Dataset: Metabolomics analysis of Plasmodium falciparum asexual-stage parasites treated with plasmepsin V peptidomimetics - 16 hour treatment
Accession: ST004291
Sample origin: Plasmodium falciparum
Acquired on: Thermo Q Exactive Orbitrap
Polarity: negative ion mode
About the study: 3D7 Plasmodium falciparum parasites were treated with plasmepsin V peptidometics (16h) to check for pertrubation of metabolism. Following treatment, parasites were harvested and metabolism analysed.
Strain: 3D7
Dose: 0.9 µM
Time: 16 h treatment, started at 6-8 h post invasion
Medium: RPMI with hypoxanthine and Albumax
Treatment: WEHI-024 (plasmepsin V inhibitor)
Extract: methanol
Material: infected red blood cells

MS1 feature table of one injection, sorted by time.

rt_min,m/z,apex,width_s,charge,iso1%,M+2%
15.17,171.139,5.7e4,11,-,-,-
15.17,134.926,5.2e4,10,-,-,-
15.19,644.032,1.6e5,15,-,-,-
15.19,607.077,9.7e4,14,-,-,-
15.19,200.942,7.8e4,26,-,-,-
15.19,210.029,6.2e4,10,-,-,-
15.19,233.001,5.8e4,10,-,-,-
15.19,654.595,5.3e4,9,-,-,-
15.20,116.951,2.3e5,10,-,-,-
15.20,114.020,1.9e5,15,-,-,-
15.20,506.827,1.2e5,14,-,-,-
15.20,171.000,1.2e5,12,-,-,-
15.20,270.957,7.8e4,10,-,-,-
15.20,239.077,7.7e4,13,-,-,-
15.20,236.894,6.9e4,9,-,-,-
15.20,210.882,6.3e4,6,-,-,-
15.22,96.970,1.5e5,16,-,-,-
15.22,302.534,1.4e5,13,-,-,-
15.25,131.036,7.9e4,14,-,-,-
15.25,298.070,7.0e4,11,-,-,-
15.25,681.987,5.8e4,8,-,-,-
15.25,688.665,5.6e4,14,-,-,-
15.27,199.909,2.1e5,61,-,-,-
15.27,463.978,1.9e5,19,-,-,-
15.27,556.708,1.3e5,37,-,-,-
15.27,812.557,1.3e5,55,-,-,-
15.27,427.025,8.5e4,10,-,-,-
15.27,526.706,7.1e4,6,-,-,-
15.28,655.665,1.2e5,11,-,-,-
15.28,626.663,9.3e4,6,-,-,-
15.28,705.644,7.2e4,5,-,-,-
15.28,663.620,6.2e4,34,-,-,-
15.30,113.036,2.0e5,5,-,-,-
15.30,241.093,2.0e5,15,-,-,-
15.30,138.941,1.7e5,101,-,-,-
15.30,266.010,8.8e4,7,-,-,-
15.30,414.767,6.5e4,5,-,-,-
15.30,568.730,6.4e4,10,-,-,-
15.30,501.934,6.1e4,9,-,-,-
15.30,900.600,5.8e4,15,-,-,-
15.30,198.924,5.4e4,5,-,-,-
15.30,499.778,5.4e4,18,-,-,-
15.31,296.978,1.4e5,11,-,-,-
15.31,396.935,7.7e4,10,-,-,-
15.31,159.966,6.8e4,9,-,-,-
15.31,181.072,5.6e4,10,-,-,-
15.33,113.024,7.7e4,8,-,-,-
15.33,160.932,7.4e4,10,-,-,-
15.33,455.752,7.1e4,17,-,-,-
15.33,252.004,6.8e4,8,-,-,-
15.35,116.975,2.3e5,4,-,-,-
15.35,116.945,2.2e5,5,-,-,-
15.35,298.994,1.6e5,12,-,-,-
15.35,160.975,1.4e5,5,-,-,-
15.35,486.752,1.3e5,44,-,-,-
15.35,358.800,1.2e5,56,-,-,-
15.35,258.038,9.4e4,13,-,-,-
15.35,154.940,7.2e4,3,-,-,-
15.35,154.895,6.6e4,6,-,-,-
15.35,755.623,6.1e4,8,-,-,-
15.36,214.049,2.4e5,14,-,-,-
15.36,422.951,1.6e5,12,-,-,-
15.36,637.688,1.6e5,30,-,-,-
15.36,640.684,1.1e5,33,-,-,-
15.36,293.831,9.3e4,40,-,-,-
15.36,130.087,7.7e4,5,-,-,-
15.36,222.885,7.0e4,11,-,-,-
15.36,578.682,5.5e4,11,-,-,-
15.38,321.131,7.1e4,11,-,-,-
15.38,302.858,6.7e4,15,-,-,-
15.38,724.621,6.2e4,11,-,-,-
15.39,141.974,1.5e5,14,-,-,-
15.39,525.707,1.3e5,33,-,-,-
15.39,526.706,9.8e4,9,-,-,-
15.39,140.979,7.7e4,8,-,-,-
15.39,484.951,6.9e4,11,-,-,-
15.39,346.056,6.8e4,10,-,-,-
15.39,875.556,6.4e4,18,-,-,-
15.39,460.907,5.9e4,10,-,-,-
15.39,654.595,5.7e4,19,-,-,-
15.41,98.949,3.2e5,59,-,-,-
15.41,712.600,2.6e5,51,-,-,-
15.41,614.641,2.4e5,52,-,-,-
15.41,276.854,1.3e5,66,-,-,-
15.41,506.729,1.1e5,19,-,-,-
15.41,217.919,1.0e5,26,-,-,-
15.41,116.942,1.0e5,8,-,-,-
15.41,160.972,9.5e4,5,-,-,-
15.41,643.644,9.2e4,19,-,-,-
15.41,570.651,7.9e4,38,-,-,-
15.41,272.838,7.4e4,5,-,-,-
15.41,687.666,7.3e4,9,-,-,-
15.41,617.712,5.9e4,7,-,-,-
15.43,240.857,3.4e5,52,-,-,-
15.43,134.970,1.5e5,75,-,-,-
15.43,173.016,1.3e5,11,-,-,-
15.43,678.641,9.7e4,16,-,-,-
15.43,744.600,8.9e4,10,-,-,-
15.43,507.728,7.2e4,5,-,-,-
15.43,726.620,6.1e4,14,-,-,-
15.43,662.622,5.5e4,12,-,-,-
15.44,162.954,2.6e5,88,-,-,-
15.44,586.708,1.2e5,14,-,-,-
15.44,375.777,1.2e5,32,-,-,-
15.44,402.815,9.3e4,30,-,-,-
15.44,693.622,9.0e4,12,-,-,-
15.44,420.800,7.1e4,21,-,-,-
15.44,755.621,6.2e4,5,-,-,-
15.46,267.039,2.5e5,15,-,-,-
15.46,136.999,9.5e4,10,-,-,-
15.46,160.968,9.2e4,45,-,-,-
15.46,156.920,8.6e4,58,-,-,-
15.46,912.513,8.4e4,7,-,-,-
15.46,119.002,5.9e4,9,-,-,-
15.47,337.821,2.6e5,56,-,-,-
15.47,714.598,2.1e5,46,-,-,-
15.47,516.682,1.2e5,35,-,-,-
15.47,394.782,1.2e5,38,-,-,-
15.47,296.824,1.1e5,23,-,-,-
15.47,850.512,1.0e5,8,-,-,-
15.47,644.642,8.3e4,12,-,-,-
15.47,526.362,6.9e4,9,-,-,-
15.47,594.663,6.2e4,10,-,-,-
15.49,392.784,2.6e5,48,-,-,-
15.49,244.903,1.6e5,12,-,-,-
15.49,575.686,1.5e5,43,-,-,-
15.49,775.601,8.4e4,7,-,-,-
15.49,752.554,8.3e4,8,-,-,-
15.49,444.815,5.9e4,5,-,-,-
15.49,513.688,5.9e4,30,-,-,-
15.49,414.766,5.5e4,6,-,-,-
15.50,206.947,2.5e5,15,-,-,-
15.50,698.689,2.0e5,48,-,-,-
15.50,307.115,1.7e5,14,-,-,-
15.50,174.924,1.6e5,67,-,-,-
15.50,568.652,1.2e5,39,-,-,-
15.50,344.859,1.2e5,9,-,-,-
15.50,434.737,9.0e4,20,-,-,-
15.50,310.839,8.0e4,6,-,-,-
15.50,158.912,7.9e4,9,-,-,-
15.50,657.664,6.4e4,30,-,-,-
15.50,599.733,5.7e4,21,-,-,-
15.50,928.424,5.7e4,9,-,-,-
15.52,736.644,3.4e5,52,-,-,-
15.52,836.603,1.5e5,48,1,48,-
15.52,155.919,1.3e5,52,-,-,-
15.52,587.707,1.1e5,4,-,-,-
15.52,876.555,1.0e5,12,-,-,-
15.52,230.086,8.8e4,9,-,-,-
15.52,914.510,8.4e4,7,-,-,-
15.54,576.685,2.8e5,54,1,10,-
15.54,160.963,1.4e5,72,-,-,-
15.54,606.686,1.4e5,29,-,-,-
15.54,540.726,1.2e5,37,-,-,-
15.54,725.620,9.3e4,8,-,-,-
15.54,456.751,9.0e4,15,-,-,-
15.54,460.818,8.8e4,9,-,-,-
15.54,788.513,8.7e4,8,-,-,-
15.54,233.078,6.6e4,6,-,-,-
15.54,507.727,5.9e4,11,-,-,-
15.54,244.892,5.6e4,15,-,-,-
15.54,98.946,5.5e4,32,-,-,-
15.55,500.772,3.0e5,51,-,-,-
15.55,116.944,2.8e5,16,-,-,-
15.55,116.977,2.1e5,6,-,-,-
15.55,160.926,1.9e5,17,-,-,-
15.55,261.909,1.7e5,44,-,-,-
15.55,814.556,1.3e5,19,-,-,-
15.55,555.709,1.3e5,26,-,-,-
15.55,236.909,1.3e5,4,-,-,-
15.55,236.881,1.2e5,10,-,-,-
15.55,700.687,1.1e5,26,-,-,-
15.55,221.082,7.8e4,17,-,-,-
15.55,756.622,7.6e4,15,-,-,-
15.57,116.951,2.4e5,17,-,-,-
15.57,116.973,2.3e5,10,-,-,-
15.57,236.901,1.4e5,8,-,-,-
15.57,131.083,1.3e5,14,-,-,-
15.57,605.687,1.2e5,34,-,-,-
15.57,339.819,1.0e5,25,-,-,-
15.57,478.726,9.6e4,29,-,-,-
15.57,236.829,8.1e4,9,-,-,-
15.57,593.665,7.4e4,12,-,-,-
15.58,174.088,3.2e5,16,-,-,-
15.58,340.814,2.4e5,54,-,-,-
15.58,440.771,2.1e5,51,-,-,-
15.58,236.836,1.4e5,23,-,-,-
15.58,334.126,1.2e5,12,-,-,-
15.60,676.643,3.1e5,54,-,-,-
15.60,437.777,2.0e5,51,-,-,-
15.60,378.770,1.6e5,50,-,-,-
15.60,184.986,1.4e5,13,-,-,-
15.60,320.844,1.2e5,19,-,-,-
15.60,171.041,7.5e4,11,-,-,-
15.60,239.968,6.8e4,10,-,-,-
15.60,557.707,6.2e4,36,-,-,-
15.60,115.976,5.7e4,12,-,-,-
15.62,675.644,2.0e5,20,-,-,-
15.62,798.646,1.3e5,39,-,-,-
15.62,212.044,1.3e5,12,-,-,-
